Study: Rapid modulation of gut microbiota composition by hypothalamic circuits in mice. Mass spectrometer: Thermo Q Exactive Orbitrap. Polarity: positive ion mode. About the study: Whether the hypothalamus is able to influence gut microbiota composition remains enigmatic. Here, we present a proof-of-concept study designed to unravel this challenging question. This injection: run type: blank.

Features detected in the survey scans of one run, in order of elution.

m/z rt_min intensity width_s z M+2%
157.006 14.12 2.3e4 144 - -
355.875 14.12 1.9e4 125 - -
240.144 14.12 1.6e4 38 - -
94.054 14.12 1.3e4 22 - -
80.026 14.12 1.0e4 35 - -
84.057 14.17 4.3e5 25 - -
74.060 14.17 2.7e5 58 - -
83.040 14.17 1.7e5 29 - -
141.958 14.17 8.1e4 60 - -
142.123 14.17 7.4e4 38 - -
252.900 14.17 3.4e4 163 - -
164.967 14.17 2.7e4 118 - -
355.864 14.17 2.6e4 51 - -
311.913 14.17 2.1e4 185 - -
132.055 14.17 1.8e4 38 - -
277.933 14.17 1.6e4 54 - -
196.126 14.17 1.5e4 51 - -
228.232 14.17 1.5e4 48 - -
294.923 14.17 1.4e4 51 - -
521.335 14.17 1.3e4 70 - -
96.064 14.22 3.8e5 83 1 -
123.941 14.22 2.4e5 64 - -
132.987 14.22 6.6e4 192 - -
181.899 14.22 4.3e4 147 - -
136.062 14.22 4.0e4 38 - -
266.877 14.22 3.4e4 99 - -
242.940 14.22 2.2e4 83 - -
225.015 14.22 1.8e4 121 - -
234.956 14.22 1.6e4 67 - -
159.100 14.22 1.6e4 112 - -
313.928 14.22 1.5e4 16 - -
138.055 14.22 1.5e4 92 - -
169.977 14.22 1.3e4 29 - -
330.916 14.22 1.2e4 25 - -
124.100 14.28 1.8e5 61 - -
199.975 14.28 1.7e5 195 - -
208.918 14.28 1.1e5 137 - -
103.955 14.28 1.0e5 125 - -
141.983 14.28 4.4e4 125 - -
180.022 14.28 3.3e4 121 - -
